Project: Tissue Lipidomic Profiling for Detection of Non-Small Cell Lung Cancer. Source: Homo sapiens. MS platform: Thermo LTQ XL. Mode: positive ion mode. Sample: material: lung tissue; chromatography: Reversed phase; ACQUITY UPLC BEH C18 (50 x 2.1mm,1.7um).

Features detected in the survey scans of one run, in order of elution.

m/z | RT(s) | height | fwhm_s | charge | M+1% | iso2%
811.7308 | 666 | 2.7e6 | 16 | - | - | -
788.7145 | 666 | 1.6e6 | 8 | - | - | -
706.5936 | 666 | 8.6e5 | 13 | - | - | -
723.5983 | 666 | 8.2e5 | 22 | - | - | -
361.2736 | 666 | 7.8e5 | 12 | - | - | -
847.6902 | 667 | 7.1e6 | 33 | 1 | 60 | -
822.5990 | 667 | 5.5e6 | 33 | 1 | 74 | 19
538.5192 | 667 | 3.1e6 | 81 | - | - | -
742.5373 | 667 | 1.9e6 | 28 | - | - | -
882.6050 | 667 | 1.5e6 | 49 | - | - | -
812.5435 | 668 | 2.7e6 | 42 | - | - | -
738.6240 | 668 | 2.4e6 | 48 | - | - | -
665.4596 | 668 | 1.6e6 | 23 | - | - | -
764.5467 | 668 | 1.2e6 | 34 | - | - | -
758.6398 | 668 | 1.2e6 | 9 | - | - | -
745.6223 | 668 | 1.1e6 | 68 | - | - | -
821.6731 | 668 | 1.1e6 | 9 | - | - | -
806.6480 | 668 | 9.8e5 | 12 | - | - | -
598.5767 | 668 | 7.6e5 | 28 | - | - | -
782.5667 | 669 | 3.3e6 | 56 | - | - | -
769.5919 | 669 | 2.5e6 | 62 | - | - | -
627.5901 | 669 | 1.3e6 | 40 | - | - | -
661.5764 | 669 | 9.9e5 | 11 | - | - | -
118.0654 | 669 | 7.1e5 | 7 | - | - | -
275.2580 | 671 | 1.0e6 | 33 | - | - | -
800.6145 | 672 | 2.0e6 | 22 | 1 | 54 | -
849.6951 | 672 | 1.8e6 | 23 | - | - | -
576.5711 | 672 | 1.3e6 | 46 | - | - | -
717.5904 | 672 | 8.0e5 | 32 | - | - | -
789.6787 | 673 | 2.6e6 | 25 | - | - | -
568.5662 | 674 | 7.9e6 | 26 | 1 | 38 | 11
686.5714 | 674 | 7.7e6 | 26 | 1 | 48 | -
756.6336 | 674 | 7.1e6 | 26 | 1 | 41 | -
851.6705 | 674 | 3.5e6 | 23 | - | - | -
679.5440 | 674 | 2.0e6 | 19 | 1 | 53 | -
632.5721 | 674 | 1.3e6 | 18 | - | - | -
624.5562 | 674 | 1.1e6 | 24 | - | - | -
641.5903 | 674 | 8.5e5 | 33 | - | - | -
575.5028 | 674 | 8.5e5 | 14 | - | - | -
747.1274 | 674 | 8.1e5 | 16 | - | - | -
295.2268 | 674 | 7.0e5 | 9 | - | - | -
704.5794 | 675 | 1.7e6 | 44 | - | - | -
186.6395 | 675 | 1.6e6 | 29 | - | - | -
739.6274 | 675 | 1.1e6 | 41 | - | - | -
664.5771 | 675 | 1.1e6 | 27 | - | - | -
746.0250 | 675 | 7.2e5 | 16 | - | - | -
144.9820 | 675 | 6.8e5 | 19 | - | - | -
747.6420 | 676 | 1.6e6 | 22 | - | - | -
834.5991 | 676 | 9.2e5 | 26 | - | - | -
539.4457 | 676 | 8.4e5 | 22 | - | - | -
788.6744 | 678 | 8.1e6 | 47 | - | - | -
628.6018 | 678 | 1.3e6 | 47 | - | - | -
629.5657 | 678 | 1.3e6 | 28 | - | - | -
746.0111 | 678 | 9.2e5 | 28 | - | - | -
791.6610 | 678 | 8.5e5 | 24 | - | - | -
186.8905 | 678 | 7.9e5 | 26 | - | - | -
747.5020 | 679 | 1.4e6 | 22 | - | - | -
1153.7996 | 679 | 9.1e5 | 23 | - | - | -
662.5691 | 680 | 8.6e6 | 24 | 1 | 44 | -
705.5885 | 680 | 2.2e6 | 29 | 1 | 44 | -
122.0813 | 680 | 2.1e6 | 65 | - | - | -
901.6863 | 680 | 1.4e6 | 24 | - | - | -
149.0233 | 680 | 8.9e5 | 28 | - | - | -
643.5444 | 680 | 8.5e5 | 35 | - | - | -
594.5813 | 680 | 7.6e5 | 14 | - | - | -
686.2008 | 680 | 7.0e5 | 22 | - | - | -
808.6654 | 681 | 4.6e6 | 22 | 1 | 45 | -
746.6395 | 681 | 3.9e6 | 23 | - | - | -
256.2632 | 681 | 9.7e5 | 73 | - | - | -
789.2211 | 681 | 8.6e5 | 9 | - | - | -
778.6519 | 681 | 8.0e5 | 12 | - | - | -
631.5649 | 681 | 7.4e5 | 20 | - | - | -
821.6736 | 682 | 7.0e5 | 8 | - | - | -
184.0775 | 682 | 6.9e5 | 28 | - | - | -
742.5735 | 684 | 2.7e6 | 64 | - | - | -
805.6409 | 684 | 1.0e6 | 30 | - | - | -
852.6767 | 684 | 9.5e5 | 15 | - | - | -
1152.7968 | 685 | 1.1e6 | 33 | - | - | -
665.6058 | 685 | 7.2e5 | 10 | - | - | -
688.5861 | 686 | 2.4e6 | 28 | - | - | -
900.6830 | 686 | 1.9e6 | 20 | - | - | -
782.6491 | 686 | 1.5e6 | 26 | - | - | -
539.5229 | 687 | 1.4e6 | 80 | - | - | -
647.6158 | 687 | 7.2e5 | 10 | - | - | -
659.5968 | 688 | 2.4e6 | 30 | - | - | -
894.6210 | 688 | 1.4e6 | 14 | - | - | -
270.3154 | 688 | 7.4e5 | 23 | - | - | -
621.6009 | 688 | 7.0e5 | 21 | - | - | -
847.6141 | 689 | 1.7e6 | 28 | 1 | 61 | 52
775.6308 | 689 | 7.6e5 | 6 | - | - | -
848.6517 | 690 | 6.3e6 | 33 | 1 | 52 | -
604.5378 | 690 | 1.2e6 | 31 | - | - | -
689.5893 | 692 | 1.6e6 | 27 | - | - | -
660.5991 | 692 | 1.4e6 | 35 | - | - | -
757.6215 | 692 | 9.1e5 | 21 | - | - | -
944.7526 | 693 | 9.0e5 | 32 | - | - | -
766.5398 | 693 | 7.1e5 | 13 | - | - | -
743.5764 | 694 | 1.9e6 | 36 | - | - | -
652.6019 | 694 | 1.1e6 | 27 | - | - | -
280.2633 | 694 | 9.7e5 | 134 | - | - | -
743.5417 | 694 | 8.4e5 | 20 | - | - | -
828.6468 | 695 | 9.6e5 | 7 | - | - | -
821.6494 | 695 | 8.6e5 | 13 | - | - | -
631.5817 | 696 | 9.6e5 | 14 | - | - | -
369.4283 | 696 | 7.4e5 | 40 | - | - | -
484.2821 | 696 | 7.2e5 | 33 | - | - | -
633.5801 | 697 | 4.6e6 | 29 | 1 | 51 | -
868.6046 | 697 | 3.1e6 | 28 | - | - | -
580.5659 | 697 | 2.7e6 | 21 | 1 | 31 | -
612.5921 | 697 | 1.1e6 | 22 | - | - | -
670.6125 | 697 | 7.9e5 | 13 | - | - | -
804.5887 | 699 | 4.3e6 | 22 | 1 | 59 | -
662.5876 | 699 | 2.0e6 | 13 | - | - | -
866.5878 | 699 | 8.0e5 | 33 | - | - | -
778.6531 | 699 | 7.1e5 | 16 | - | - | -
645.5603 | 700 | 1.6e6 | 16 | - | - | -
563.5587 | 700 | 9.9e5 | 9 | - | - | -
649.5911 | 700 | 8.7e5 | 11 | - | - | -
803.6677 | 700 | 7.1e5 | 19 | - | - | -
799.6030 | 701 | 2.1e6 | 23 | - | - | -
620.5973 | 701 | 1.9e6 | 20 | - | - | -
629.5485 | 701 | 1.4e6 | 18 | - | - | -
721.5067 | 702 | 1.1e6 | 58 | - | - | -
700.5269 | 702 | 6.8e5 | 25 | - | - | -
660.5718 | 703 | 1.7e6 | 41 | 1 | 44 | -
892.6761 | 703 | 1.4e6 | 32 | 1 | 68 | -
835.7035 | 703 | 9.2e5 | 32 | - | - | -
869.6085 | 705 | 1.9e6 | 18 | - | - | -
842.6526 | 705 | 1.7e6 | 9 | - | - | -
158.1174 | 705 | 7.3e5 | 15 | - | - | -
838.5590 | 705 | 6.8e5 | 12 | - | - | -
874.6669 | 706 | 3.7e6 | 25 | 1 | 65 | -
562.5557 | 706 | 1.6e6 | 32 | - | - | -
646.5762 | 706 | 1.3e6 | 8 | - | - | -
810.6341 | 706 | 7.2e5 | 9 | - | - | -
870.6206 | 707 | 7.8e6 | 53 | 1 | 56 | -
776.6632 | 707 | 1.6e6 | 5 | - | - | -
512.3135 | 707 | 1.2e6 | 31 | - | - | -
739.6274 | 707 | 9.0e5 | 19 | - | - | -
1116.7751 | 707 | 7.6e5 | 16 | - | - | -
828.6931 | 708 | 1.1e6 | 16 | - | - | -
802.5719 | 709 | 1.9e6 | 25 | 1 | 58 | -
167.0127 | 709 | 1.1e6 | 110 | - | - | -
284.2946 | 709 | 6.8e5 | 24 | - | - | -
632.5976 | 710 | 1.5e6 | 34 | - | - | -
716.5242 | 710 | 8.5e5 | 15 | - | - | -
824.6114 | 710 | 7.5e5 | 11 | - | - | -
563.5587 | 710 | 6.8e5 | 12 | - | - | -
530.3240 | 713 | 1.5e6 | 18 | - | - | -
664.6248 | 714 | 1.8e6 | 35 | 1 | 56 | -
648.6277 | 714 | 9.7e5 | 24 | - | - | -
762.2177 | 715 | 3.7e6 | 22 | 1 | 40 | -
748.6497 | 715 | 1.7e6 | 14 | - | - | -
102.0917 | 716 | 4.0e6 | 36 | - | - | -
872.6269 | 716 | 1.4e6 | 42 | - | - | -
124.0870 | 716 | 7.7e5 | 36 | - | - | -
866.6622 | 717 | 7.7e6 | 34 | 1 | 63 | 17
751.6300 | 717 | 7.3e6 | 30 | - | - | -
771.6070 | 717 | 2.6e6 | 37 | - | - | -
606.5795 | 717 | 1.1e6 | 32 | - | - | -
614.5865 | 717 | 7.8e5 | 27 | - | - | -
833.6508 | 719 | 1.5e6 | 35 | - | - | -
854.6777 | 719 | 1.4e6 | 8 | - | - | -
187.1525 | 719 | 7.7e5 | 34 | - | - | -
540.5341 | 719 | 7.2e5 | 15 | - | - | -
739.5448 | 719 | 6.7e5 | 9 | - | - | -
858.7132 | 720 | 2.9e6 | 26 | - | - | -
680.5968 | 720 | 1.8e6 | 41 | - | - | -
888.6747 | 720 | 9.5e5 | 13 | - | - | -
770.6032 | 721 | 5.5e6 | 50 | - | - | -
752.6317 | 721 | 1.7e6 | 29 | - | - | -
592.4993 | 721 | 1.4e6 | 30 | - | - | -
815.5621 | 721 | 9.3e5 | 11 | - | - | -
596.5982 | 721 | 7.4e5 | 8 | - | - | -
611.5405 | 721 | 7.3e5 | 13 | - | - | -
821.6541 | 722 | 2.5e6 | 32 | - | - | -
665.6052 | 722 | 1.7e6 | 43 | - | - | -
137.0458 | 722 | 1.2e6 | 21 | - | - | -
926.7432 | 723 | 2.8e6 | 63 | - | - | -
512.1974 | 723 | 1.7e6 | 18 | - | - | -
834.6542 | 723 | 9.2e5 | 26 | - | - | -
766.6484 | 723 | 8.4e5 | 15 | - | - | -
942.7381 | 723 | 8.4e5 | 18 | - | - | -
643.5448 | 723 | 7.8e5 | 8 | - | - | -
681.6008 | 725 | 1.1e6 | 20 | - | - | -
138.0549 | 725 | 1.0e6 | 17 | - | - | -
588.5712 | 725 | 8.4e5 | 12 | - | - | -
269.2109 | 725 | 7.9e5 | 46 | - | - | -
777.6492 | 726 | 3.5e6 | 31 | - | - | -
820.6553 | 726 | 2.8e6 | 25 | - | - | -
646.6124 | 726 | 1.8e6 | 28 | 1 | 42 | -
637.5582 | 726 | 1.1e6 | 36 | - | - | -
840.7019 | 726 | 8.1e5 | 25 | - | - | -
200.1645 | 726 | 8.1e5 | 96 | - | - | -
817.6413 | 726 | 7.9e5 | 8 | - | - | -
607.4692 | 726 | 7.8e5 | 14 | - | - | -
336.3260 | 726 | 7.6e5 | 17 | - | - | -
857.7097 | 727 | 4.0e6 | 39 | - | - | -
628.5357 | 727 | 3.1e6 | 31 | - | - | -
734.6009 | 727 | 2.0e6 | 19 | - | - | -
